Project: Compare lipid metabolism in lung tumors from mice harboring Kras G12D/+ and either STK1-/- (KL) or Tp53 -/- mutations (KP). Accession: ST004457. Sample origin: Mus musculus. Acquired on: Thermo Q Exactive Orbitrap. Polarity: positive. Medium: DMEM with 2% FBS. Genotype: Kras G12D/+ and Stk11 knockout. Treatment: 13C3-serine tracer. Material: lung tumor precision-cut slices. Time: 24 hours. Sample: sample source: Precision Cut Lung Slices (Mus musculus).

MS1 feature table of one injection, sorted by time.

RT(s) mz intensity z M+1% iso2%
672 565.519 3.2e6 1 42 -
672 587.540 1.1e6 - - -
673 662.475 8.3e6 - - -
673 783.554 2.4e6 - - -
673 847.568 1.4e6 - - -
673 933.546 1.3e6 1 68 -
673 866.573 1.2e6 - - -
673 1686.105 1.0e6 - - -
673 797.551 9.4e5 - - -
673 876.559 8.0e5 - - -
673 1591.079 3.2e6 1 116 51
673 1791.148 1.7e6 1 105 -
673 1406.027 1.2e6 - - -
674 1479.062 7.0e6 1 84 46
674 1477.048 3.5e6 1 93 -
674 806.554 3.4e6 - - -
674 1750.122 3.4e6 1 120 63
674 1503.063 2.9e6 1 89 -
674 764.580 2.5e6 - - -
674 738.505 1.6e6 - - -
674 830.555 1.4e6 - - -
674 710.511 1.0e6 - - -
674 782.568 8.4e5 - - -
674 1774.122 6.7e6 1 120 61
674 620.566 4.4e6 1 41 -
674 852.553 3.7e6 1 59 17
674 663.479 3.4e6 - - -
674 927.811 1.2e6 - - -
674 603.293 1.2e6 - - -
674 1524.073 1.2e6 - - -
674 887.789 9.7e5 - - -
675 909.546 3.6e6 1 59 -
675 809.606 2.3e6 1 68 -
675 1527.063 2.1e6 - - -
675 583.323 1.8e6 1 58 -
675 1650.087 1.5e6 - - -
675 1768.151 1.3e6 - - -
675 822.563 1.1e6 - - -
675 591.498 8.1e5 - - -
676 1432.038 6.1e6 1 84 -
676 805.575 1.8e6 1 55 -
676 1457.042 1.5e6 - - -
676 1680.130 1.0e6 - - -
676 827.663 1.0e6 - - -
676 1663.109 2.8e6 1 44 -
676 538.519 1.4e6 - - -
676 712.527 1.2e6 - - -
676 842.562 7.8e5 - - -
677 675.590 2.7e6 1 35 -
677 1723.100 2.2e6 1 120 98
677 1507.053 1.2e6 - - -
677 750.505 1.1e6 - - -
677 757.543 8.2e5 - - -
677 934.822 8.1e5 - - -
677 693.601 6.1e6 1 42 -
677 1528.067 2.3e6 - - -
677 1649.085 2.0e6 - - -
677 898.777 1.6e6 - - -
677 1594.091 1.1e6 - - -
677 1556.079 1.1e6 1 106 -
677 1687.108 8.0e5 - - -
678 1458.054 6.5e6 - - -
678 828.554 5.2e6 1 54 -
678 1699.101 2.2e6 1 112 -
678 1618.097 2.2e6 1 52 -
678 1675.099 1.8e6 1 112 -
678 1702.110 1.5e6 1 74 -
678 649.400 1.2e6 - - -
678 766.539 5.3e6 1 30 -
678 1482.052 4.2e6 1 77 -
678 727.576 3.9e6 - - -
678 1467.064 2.1e6 1 80 -
678 844.614 1.8e6 - - -
678 1651.092 1.4e6 1 81 -
678 1420.036 1.4e6 1 126 -
678 800.520 1.1e6 - - -
678 1710.104 1.0e6 - - -
679 1396.037 3.1e6 1 69 32
679 1577.079 1.0e6 1 128 -
679 900.560 8.8e5 - - -
679 823.548 9.6e6 1 54 -
679 1459.057 7.2e6 - - -
679 1470.053 2.1e6 - - -
679 1617.092 2.1e6 - - -
679 1532.071 2.0e6 1 83 -
679 1701.108 1.8e6 - - -
679 714.506 1.7e6 1 57 -
679 1601.081 1.4e6 1 72 84
679 1385.041 1.4e6 - - -
679 843.584 1.2e6 - - -
679 1641.096 9.2e5 1 91 -
679 520.508 8.6e5 - - -
679 1635.084 8.3e5 - - -
679 1563.082 7.6e5 - - -
680 1553.080 3.7e6 1 87 67
680 1446.054 3.3e6 1 104 -
680 686.476 2.8e6 1 57 -
680 1614.094 1.8e6 1 47 -
680 845.618 1.1e6 - - -
680 856.595 1.0e6 - - -
680 870.755 8.4e5 - - -
680 610.540 7.8e5 - - -
680 757.546 8.7e6 1 13 -
680 1026.693 2.1e6 1 69 -
680 1611.084 1.9e6 - - -
680 1566.077 1.5e6 - - -
680 1568.081 1.3e6 1 83 -
680 786.507 1.0e6 - - -
680 1550.088 9.8e5 - - -
680 821.531 9.7e5 - - -
680 1492.064 9.6e5 1 87 -
680 1624.079 9.5e5 1 112 99
680 1688.113 9.0e5 - - -
680 1648.080 8.4e5 - - -
680 813.976 8.3e5 - - -
681 1529.079 6.6e6 1 101 55
681 1587.083 2.0e6 1 93 82
681 776.521 1.9e6 1 35 -
681 537.524 1.2e6 - - -
681 1392.044 1.1e6 - - -
681 715.528 1.0e6 - - -
681 873.621 8.7e5 - - -
681 1521.083 8.0e5 - - -
681 1505.079 8.9e6 1 105 41
681 531.408 6.1e6 1 30 -
681 817.559 3.1e6 1 25 -
681 851.563 1.1e6 - - -
681 823.569 8.6e5 - - -
681 636.497 8.1e5 - - -
681 1518.073 7.8e5 1 130 -
682 736.490 9.3e6 1 44 13
682 1542.074 1.9e6 1 132 75
682 834.526 1.6e6 1 68 -
682 1564.087 1.0e6 - - -
682 1466.023 9.5e5 - - -
682 1546.088 8.2e5 - - -
682 913.580 7.2e6 1 60 18
682 1464.081 2.2e6 - - -
682 743.541 2.2e6 - - -
682 797.531 1.9e6 1 45 -
682 694.480 1.9e6 1 46 -
682 1567.077 1.4e6 - - -
683 1394.059 6.1e6 1 69 40
683 753.524 3.6e6 - - -
683 838.596 2.2e6 1 73 -
683 1418.060 1.7e6 - - -
683 547.472 1.5e6 - - -
683 1501.032 8.3e5 - - -
683 738.543 3.3e6 1 50 -
683 736.586 2.0e6 1 54 -
683 655.556 1.8e6 - - -
683 1418.022 1.7e6 1 86 -
683 1643.107 1.0e6 - - -
683 768.494 8.4e5 - - -
683 970.720 7.6e5 - - -
684 814.595 8.7e6 1 40 -
684 742.537 4.1e6 - - -
684 970.785 2.4e6 - - -
684 790.594 1.6e6 - - -
684 887.789 1.4e6 - - -
684 1442.021 1.3e6 1 95 -
684 526.293 1.3e6 - - -
684 563.540 1.0e6 - - -
684 686.511 9.4e5 - - -
684 657.235 9.0e5 - - -
684 726.506 7.8e5 - - -
684 808.585 7.8e5 - - -
684 752.520 8.9e6 - - -
684 591.535 7.6e6 1 39 -
684 613.555 4.7e6 1 35 -
684 715.576 3.2e6 1 33 -
684 734.569 2.6e6 1 54 -
684 781.575 2.6e6 - - -
684 824.579 2.0e6 1 58 -
684 1558.085 2.0e6 1 90 -
684 766.594 1.7e6 - - -
684 620.465 1.5e6 - - -
684 1469.077 1.5e6 1 40 -
684 927.811 1.1e6 - - -
684 968.770 9.5e5 - - -
684 930.840 8.8e5 - - -
684 934.822 8.6e5 - - -
684 845.553 8.5e5 - - -
685 873.585 4.8e6 1 50 16
685 785.606 3.4e6 1 45 -
685 796.549 2.4e6 1 50 -
685 746.589 1.5e6 - - -
685 763.548 1.1e6 - - -
685 548.475 9.9e5 - - -
685 1500.027 7.6e5 - - -
685 809.516 7.4e5 - - -
685 772.548 3.1e6 1 50 -
685 784.585 2.4e6 1 53 -
685 1608.101 2.3e6 1 96 -
685 906.791 1.5e6 - - -
685 829.679 1.1e6 - - -
685 946.785 1.0e6 - - -
685 622.480 8.6e5 - - -
685 698.557 8.3e5 - - -
686 825.564 3.4e6 1 45 -
686 826.536 2.3e6 1 59 -
686 746.534 2.1e6 1 59 -
686 886.785 1.7e6 - - -
686 735.554 1.1e6 - - -
686 749.552 1.0e6 - - -
687 1448.069 9.2e6 1 89 50
687 1522.084 3.8e6 1 84 54
687 745.586 2.7e6 - - -
687 741.543 2.3e6 - - -
687 741.525 1.6e6 - - -
687 790.574 1.5e6 - - -
687 516.426 1.3e6 - - -
687 696.497 1.2e6 - - -
687 870.754 1.2e6 - - -
687 867.817 1.2e6 1 79 -
687 974.817 9.4e5 - - -
687 585.524 9.3e5 - - -
687 724.528 8.8e5 - - -
687 1556.095 8.7e5 1 63 -
687 760.512 7.7e5 - - -
687 842.590 6.2e6 1 56 17
687 666.507 5.6e6 - - -
687 1584.100 3.9e6 1 100 64
687 850.559 1.6e6 - - -
687 1472.066 1.4e6 1 117 -
687 564.429 9.9e5 - - -
687 1593.093 8.7e5 - - -
688 776.543 2.4e6 - - -
688 646.582 2.4e6 1 41 -
688 748.550 2.2e6 - - -
688 1255.788 1.9e6 1 78 40
688 540.535 1.6e6 - - -
688 1453.101 1.1e6 - - -
688 1492.037 1.0e6 1 65 -
688 947.789 1.0e6 - - -
688 856.775 9.5e5 1 62 -
688 760.583 9.0e5 - - -
688 688.528 7.1e6 1 48 -
688 1498.084 6.0e6 1 107 57
688 691.574 2.1e6 1 44 -
688 777.564 1.9e6 - - -
688 722.563 1.7e6 - - -
688 818.592 1.7e6 - - -
688 764.558 1.1e6 - - -
688 809.572 9.6e5 - - -
689 841.569 6.2e6 1 46 -
689 897.585 3.8e6 1 46 -
689 637.555 3.0e6 1 44 -
689 802.535 2.6e6 1 54 -
689 667.511 2.0e6 - - -
689 835.622 1.5e6 1 75 -
689 1596.104 1.3e6 1 55 -
689 1503.117 1.0e6 1 106 -
689 1445.081 8.0e5 - - -
689 1594.100 7.4e5 1 106 -
689 676.491 1.8e6 1 35 -
689 1479.114 1.6e6 1 98 55
689 1518.059 1.3e6 - - -
689 1540.113 1.2e6 - - -
689 914.611 1.2e6 - - -
689 540.498 9.6e5 - - -
690 1446.090 2.3e6 1 81 -
690 1634.115 1.9e6 1 98 55
690 1465.072 1.6e6 - - -
690 840.611 1.1e6 - - -
690 1470.089 1.1e6 1 92 -
690 1408.086 9.1e5 - - -
690 1496.067 8.4e5 - - -
690 1494.049 7.6e5 - - -
690 1659.119 7.6e5 - - -
690 1507.122 4.6e6 1 87 50
690 636.497 2.7e6 - - -
690 864.640 1.9e6 - - -
690 1581.137 1.8e6 1 113 -
690 1458.109 1.5e6 - - -
690 1426.136 1.3e6 - - -
691 1393.111 4.7e6 1 102 35
691 1441.073 3.8e6 1 98 63
691 776.580 3.7e6 1 33 -
691 1467.084 7.4e5 - - -
691 712.526 7.2e6 1 38 -
691 1557.137 4.4e6 1 98 61
691 681.523 2.8e6 1 52 -
691 1418.076 2.6e6 1 71 -
691 1516.113 1.7e6 - - -
691 1610.115 1.7e6 1 86 -
692 1533.138 2.3e6 1 73 54
692 762.542 1.8e6 - - -
692 865.644 1.1e6 - - -
692 836.522 9.9e5 - - -
692 579.534 8.9e6 1 45 -
692 1424.069 8.4e6 1 80 43
692 661.527 3.2e6 - - -
692 751.548 1.5e6 - - -
692 646.481 1.5e6 - - -
693 1396.075 5.1e6 1 84 33
693 1420.034 3.6e6 1 72 -
693 1457.078 3.1e6 1 55 -
693 768.574 2.7e6 - - -
693 882.606 2.0e6 - - -
693 682.562 2.0e6 1 38 -
693 763.547 1.0e6 - - -
693 1460.071 7.9e5 - - -
694 700.574 5.5e6 1 59 22
694 865.579 3.0e6 1 51 -
694 1367.057 1.6e6 - - -
694 1521.085 1.3e6 - - -
694 520.508 1.3e6 - - -
695 1434.053 2.7e6 - - -
695 1572.115 2.2e6 - - -
695 711.118 9.1e5 - - -
695 1420.076 2.3e6 1 69 -
695 1368.061 1.4e6 - - -
695 707.038 9.0e5 - - -
695 706.313 7.8e5 - - -
696 1519.076 8.2e5 - - -
696 729.523 6.6e6 - - -
696 812.522 2.4e6 - - -
696 1571.112 2.0e6 - - -
696 744.494 1.9e6 - - -
696 662.531 1.4e6 - - -
697 1474.086 4.3e6 1 86 -
697 670.481 3.2e6 1 50 -
697 1621.126 1.2e6 - - -
698 1450.084 8.4e6 1 80 -
698 714.541 6.3e6 1 45 -
698 1410.056 1.4e6 - - -
698 1376.012 1.2e6 1 75 -
698 1520.091 9.1e5 - - -
698 788.522 8.9e6 1 47 18
698 1370.023 5.9e6 1 63 51
698 738.542 4.3e6 1 36 -
698 932.622 4.2e6 1 58 -
698 1426.028 3.4e6 1 64 -
698 1470.090 3.3e6 1 106 -
698 815.563 2.3e6 - - -
698 915.596 2.0e6 1 70 -
698 603.534 1.6e6 - - -
698 1453.094 1.5e6 - - -
698 1545.091 1.1e6 - - -
698 688.492 1.1e6 - - -
699 1483.095 7.1e6 1 85 41
699 766.595 6.7e6 1 52 21
699 821.742 5.7e6 - - -
699 1444.037 5.6e6 1 77 40
699 655.565 5.3e6 1 51 -
699 1496.096 5.2e6 1 104 -
699 812.543 5.0e6 - - -
699 817.570 2.2e6 - - -
699 1494.051 1.9e6 1 114 -
699 1460.067 1.2e6 - - -
699 763.509 8.7e5 - - -
699 777.564 7.1e6 1 51 -
699 1446.090 5.8e6 1 92 -
699 900.801 5.6e6 - - -
699 704.523 3.9e6 - - -
699 880.585 2.9e6 1 63 -
699 736.584 2.3e6 - - -
699 1402.029 2.0e6 - - -
699 925.805 2.0e6 - - -
699 737.588 1.9e6 - - -
699 657.235 1.9e6 - - -
699 778.537 1.5e6 - - -
699 1562.117 1.4e6 1 111 -
699 766.530 1.1e6 - - -
700 678.544 5.6e6 1 45 -
700 818.570 2.9e6 - - -
700 1470.052 2.4e6 1 111 -
700 1422.087 2.3e6 1 96 -
700 1501.104 2.0e6 - - -
700 788.559 1.0e6 - - -
700 716.558 8.0e6 1 61 -
700 1428.043 3.8e6 1 83 -
700 543.548 3.6e6 1 35 -
700 1540.122 3.5e6 - - -
700 1509.111 3.5e6 1 100 -
700 1476.097 3.4e6 1 78 -
700 1396.037 2.8e6 1 82 -
700 672.495 2.1e6 - - -
700 1449.108 1.8e6 - - -
701 1472.106 8.0e6 1 75 35
701 525.537 4.7e6 1 36 -
701 518.493 2.8e6 1 33 -
701 536.503 2.0e6 - - -
701 537.507 1.3e6 - - -
701 1447.051 1.2e6 - - -
701 1470.194 1.1e6 - - -
701 1435.122 6.7e6 1 95 -
701 723.517 2.1e6 - - -
701 1461.137 1.7e6 - - -
702 1523.110 5.0e6 1 65 -
702 733.082 9.9e5 - - -
702 1472.065 1.7e6 - - -
703 737.567 1.8e6 - - -
704 1522.107 6.0e6 - - -
704 1525.114 2.4e6 - - -
704 770.510 1.8e6 - - -
704 792.611 1.1e6 - - -
705 678.506 9.3e5 - - -
705 1431.061 1.5e6 - - -
